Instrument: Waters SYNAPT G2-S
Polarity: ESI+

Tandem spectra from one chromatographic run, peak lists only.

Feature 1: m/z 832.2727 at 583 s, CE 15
147.059 15
148.056 6
207.026 8
207.031 12
221.080 44
222.078 10
225.039 8
240.849 7
265.015 7
266.993 15
267.000 11
267.996 6
281.048 52
282.047 19
282.057 12
326.969 18
341.024 15
342.020 14
343.020 6
355.071 100
356.071 23
356.078 19
357.064 11
357.073 7
357.081 6
361.277 8
369.122 8
400.989 13
415.042 21
416.037 10
429.095 6
503.118 8
549.287 8
645.885 6
767.044 7
832.272 31

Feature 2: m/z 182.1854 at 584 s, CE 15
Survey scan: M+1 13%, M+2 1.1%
83.081 21
100.106 100
101.111 53
121.068 53
153.984 16
165.098 18
182.186 100

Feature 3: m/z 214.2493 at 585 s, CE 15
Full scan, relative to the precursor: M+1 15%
117.048 11
140.842 7
152.140 8
203.028 13
214.250 100

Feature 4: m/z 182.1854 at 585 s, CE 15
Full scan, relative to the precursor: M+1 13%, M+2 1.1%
83.080 62
92.050 6
121.022 10
182.183 100

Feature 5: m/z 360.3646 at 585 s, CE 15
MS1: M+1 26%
84.074 2
91.048 24
103.050 4
109.070 3
112.106 3
158.089 2
160.891 3
192.183 2
247.137 3
268.299 56
269.297 6
269.305 3
280.994 2
360.366 100

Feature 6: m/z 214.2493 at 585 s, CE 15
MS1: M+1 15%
102.022 7
115.048 7
132.968 21
159.086 5
171.080 7
173.040 7
175.092 7
194.951 10
214.248 100

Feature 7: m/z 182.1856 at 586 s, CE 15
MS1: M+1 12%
83.078 16
95.054 47
100.104 36
106.057 13
153.063 33
165.097 13
166.095 16
168.075 8
179.067 48
182.186 100

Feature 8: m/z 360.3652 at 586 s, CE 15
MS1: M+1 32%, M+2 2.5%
79.048 1
91.047 16
180.929 10
195.084 2
196.127 1
207.932 1
248.276 1
265.239 1
268.131 1
268.296 25
268.301 22
269.006 1
269.306 9
270.242 2
292.042 3
292.161 2
300.014 1
329.202 4
350.217 1
360.366 100

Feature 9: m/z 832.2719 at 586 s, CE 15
147.059 25
206.117 13
207.029 9
221.079 33
222.080 29
266.996 27
281.048 30
281.055 28
282.048 24
282.330 7
283.046 9
283.263 7
326.968 11
341.018 33
342.019 13
343.017 7
355.073 100
356.067 40
356.078 16
357.066 10
357.074 18
358.065 10
358.077 11
374.314 20
376.364 7
415.038 10
429.095 25
430.090 7
442.222 7
503.123 15
579.138 16
613.148 11
616.172 8
766.620 10
794.932 9
832.268 37

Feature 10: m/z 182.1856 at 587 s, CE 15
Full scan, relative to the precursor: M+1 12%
100.105 43
116.059 23
140.071 10
169.082 17
182.187 100

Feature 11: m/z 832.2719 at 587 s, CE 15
73.037 9
94.924 6
147.059 26
147.064 15
149.041 12
207.028 21
221.081 69
222.079 6
253.944 7
266.996 41
267.994 6
268.978 9
268.994 14
281.052 100
282.051 22
283.050 13
285.240 11
288.171 6
305.929 6
341.019 31
355.072 71
356.074 44
357.068 10
402.987 9
460.965 10
494.750 11
503.112 8
503.127 12
738.363 8
754.593 7
779.050 19
799.055 7
819.769 8
826.365 8
830.687 11
832.277 31

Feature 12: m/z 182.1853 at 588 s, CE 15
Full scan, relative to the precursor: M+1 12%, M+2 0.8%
83.078 29
84.075 19
100.104 55
137.104 25
154.054 41
155.110 75
182.182 100
182.187 85

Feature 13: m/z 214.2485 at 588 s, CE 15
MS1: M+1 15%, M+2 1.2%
130.072 7
131.068 5
157.106 6
170.088 11
175.115 6
186.795 7
204.761 10
214.248 100

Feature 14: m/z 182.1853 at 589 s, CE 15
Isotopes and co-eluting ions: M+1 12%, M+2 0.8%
55.045 10
95.922 9
96.062 7
100.104 15
125.078 7
126.083 8
156.093 22
157.061 8
158.064 11
165.097 27
182.186 100

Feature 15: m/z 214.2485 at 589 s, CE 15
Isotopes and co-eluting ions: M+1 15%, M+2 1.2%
130.069 6
142.071 7
144.061 4
155.066 7
160.069 9
214.250 100

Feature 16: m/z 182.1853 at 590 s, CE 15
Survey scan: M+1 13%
81.064 6
83.077 4
99.883 13
100.107 5
110.030 7
151.143 9
155.061 28
155.111 16
165.126 5
182.186 100

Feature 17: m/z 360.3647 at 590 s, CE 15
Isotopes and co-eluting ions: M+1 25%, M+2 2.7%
58.057 2
91.043 5
91.048 5
92.051 7
93.063 3
141.063 1
147.112 2
152.003 1
155.102 2
191.847 2
195.085 2
196.131 3
202.074 2
203.877 2
209.183 1
233.118 1
235.966 3
267.205 1
268.291 7
268.299 21
269.163 2
269.302 11
271.943 1
273.128 1
305.157 1
318.088 3
324.988 1
343.296 2
346.977 2
347.262 1
354.418 1
358.225 1
360.366 100

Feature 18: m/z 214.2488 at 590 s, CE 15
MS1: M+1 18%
124.937 6
144.845 4
145.097 25
146.817 5
150.123 8
161.137 8
196.130 8
214.246 50
214.251 100

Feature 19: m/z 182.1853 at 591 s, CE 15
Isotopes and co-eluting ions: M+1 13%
82.237 13
83.078 21
120.035 19
182.188 100

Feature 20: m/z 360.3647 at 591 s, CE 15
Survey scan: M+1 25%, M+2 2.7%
58.058 2
91.047 26
95.054 3
115.044 4
130.045 2
170.094 3
175.091 5
195.084 2
221.137 3
221.198 2
260.854 3
268.297 66
268.803 3
269.304 10
270.302 3
272.150 2
292.188 4
320.806 3
343.022 3
346.246 4
360.366 100

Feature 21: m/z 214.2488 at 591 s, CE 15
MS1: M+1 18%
98.052 18
110.089 14
214.248 100

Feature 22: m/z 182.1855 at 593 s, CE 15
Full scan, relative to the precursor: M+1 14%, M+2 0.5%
82.057 61
83.078 88
95.054 25
96.061 18
100.104 100
125.066 52
142.072 28
171.074 32
182.185 35

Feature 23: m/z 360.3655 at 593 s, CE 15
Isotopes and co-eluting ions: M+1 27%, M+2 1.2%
84.075 4
91.047 19
155.076 2
221.095 3
268.298 47
269.302 11
271.193 2
275.244 2
360.366 100

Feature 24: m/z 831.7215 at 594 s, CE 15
73.040 4
147.059 26
149.037 7
176.866 4
207.028 14
221.081 40
223.079 8
251.965 5
266.995 18
281.050 39
282.050 13
283.049 7
326.962 4
341.012 8
341.021 28
343.031 7
353.226 5
355.072 100
355.758 5
356.067 13
356.076 24
357.072 4
359.013 6
401.000 10
401.984 4
415.043 12
416.056 6
429.096 27
430.099 14
448.206 14
489.070 8
504.123 10
556.688 4
757.564 5
799.205 10
831.715 47

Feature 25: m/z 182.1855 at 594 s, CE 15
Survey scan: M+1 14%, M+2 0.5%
83.077 20
97.063 13
98.970 9
165.103 18
182.185 100

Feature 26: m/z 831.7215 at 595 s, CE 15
73.040 28
123.111 9
127.081 6
147.060 17
179.080 9
207.029 30
221.081 39
222.075 7
247.201 16
263.191 11
266.998 30
281.049 68
281.055 34
282.052 9
283.047 6
299.063 13
324.987 12
326.960 8
326.968 9
327.969 8
328.969 6
341.020 28
355.073 100
356.071 12
356.299 13
357.067 6
361.026 7
370.769 6
400.983 6
415.042 23
429.098 23
503.126 9
504.128 8
504.954 8
702.318 6
831.722 50

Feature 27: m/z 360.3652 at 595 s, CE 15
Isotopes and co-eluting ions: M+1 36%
89.033 1
91.048 20
92.048 5
99.072 1
115.914 1
119.082 2
163.092 1
173.111 3
215.137 2
238.945 2
246.736 2
255.208 1
260.057 2
268.295 33
268.301 10
269.302 5
270.176 2
272.255 1
275.173 2
300.674 4
306.145 1
321.793 1
360.367 100

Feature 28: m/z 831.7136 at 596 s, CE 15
73.041 6
138.058 4
145.043 9
147.061 4
169.129 11
207.028 21
208.028 12
221.081 19
222.080 6
266.995 15
267.999 8
281.050 57
285.015 4
324.990 7
326.964 6
341.021 8
342.020 13
351.992 5
355.072 100
355.934 8
356.073 52
357.070 21
358.068 4
415.039 4
415.051 10
426.262 8
430.098 10
469.242 9
489.062 8
491.068 4
500.190 5
556.680 9
594.667 5
751.876 4
816.980 15
831.717 65

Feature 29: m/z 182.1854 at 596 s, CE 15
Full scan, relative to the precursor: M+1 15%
55.046 56
72.090 30
83.078 73
143.912 35
182.183 100

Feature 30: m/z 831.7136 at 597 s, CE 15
73.040 8
147.060 23
148.060 4
196.814 4
207.029 13
221.081 23
221.088 4
223.080 6
266.994 6
266.999 9
281.051 37
282.050 13
282.057 4
341.018 12
341.028 4
342.021 7
347.831 4
355.073 100
356.075 40
356.804 5
357.067 13
379.239 5
398.785 4
408.847 5
415.046 17
422.229 4
429.101 21
430.096 4
435.386 6
474.655 5
503.113 4
605.876 5
661.713 6
662.393 4
688.616 5
831.712 59

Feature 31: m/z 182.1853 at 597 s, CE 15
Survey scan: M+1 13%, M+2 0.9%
109.070 6
176.178 100
182.185 34

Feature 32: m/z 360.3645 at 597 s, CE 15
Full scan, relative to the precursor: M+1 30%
65.030 1
85.093 2
91.046 12
92.053 2
109.069 2
120.071 1
145.096 1
146.055 2
196.869 1
207.158 2
240.123 1
253.820 2
264.299 3
268.295 19
268.302 26
269.126 1
269.295 2
269.301 7
271.200 1
271.732 1
281.337 1
287.218 2
295.682 2
318.239 2
327.970 2
360.366 100

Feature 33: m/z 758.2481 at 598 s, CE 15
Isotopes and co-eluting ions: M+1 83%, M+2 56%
73.039 8
125.838 10
147.060 19
148.062 5
207.024 4
207.029 12
221.079 15
221.088 6
222.085 6
266.996 9
281.050 100
282.050 23
282.060 8
283.046 11
326.964 11
326.981 4
327.964 6
333.125 5
341.019 47
342.016 12
342.026 5
355.072 25
364.047 7
400.994 7
415.044 21
416.054 8
417.024 4
417.043 5
429.097 20
431.088 12
477.006 5
503.120 10
504.119 7
596.100 6
745.099 5
758.249 25

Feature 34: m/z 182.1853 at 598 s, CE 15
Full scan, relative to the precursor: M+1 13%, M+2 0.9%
124.070 15
127.924 7
182.184 100

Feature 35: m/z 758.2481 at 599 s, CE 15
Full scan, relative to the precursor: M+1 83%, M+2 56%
73.039 8
147.058 20
149.036 5
207.028 14
221.082 40
261.151 5
266.999 13
268.981 6
277.096 6
281.049 100
282.052 25
283.045 14
291.115 6
295.103 6
299.055 9
326.968 22
331.158 4
341.019 50
342.017 17
343.012 4
344.983 5
345.021 4
355.076 7
356.074 9
415.037 23
415.047 18
416.035 6
429.098 15
430.097 10
485.789 10
503.120 15
504.119 7
523.730 4
566.075 5
614.280 4
758.246 44

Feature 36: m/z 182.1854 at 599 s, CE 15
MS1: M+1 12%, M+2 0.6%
78.035 11
83.080 29
142.044 21
159.049 8
165.096 13
182.184 100

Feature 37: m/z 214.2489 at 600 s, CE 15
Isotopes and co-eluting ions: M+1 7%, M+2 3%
123.933 15
123.991 14
133.069 8
202.074 22
203.073 7
214.248 100

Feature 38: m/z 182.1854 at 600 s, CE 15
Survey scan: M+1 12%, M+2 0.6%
83.057 9
93.099 10
100.105 24
182.188 100

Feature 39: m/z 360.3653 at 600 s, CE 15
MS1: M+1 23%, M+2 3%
91.047 12
92.051 2
102.084 5
124.030 2
136.105 3
148.163 2
209.879 3
216.239 2
237.028 2
268.299 35
269.306 14
270.307 3
271.310 2
317.199 1
326.182 3
326.968 2
341.231 2
360.366 100

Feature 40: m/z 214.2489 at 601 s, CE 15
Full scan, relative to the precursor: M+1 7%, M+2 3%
145.071 44
159.108 24
162.121 9
176.145 41
187.101 11
214.246 100
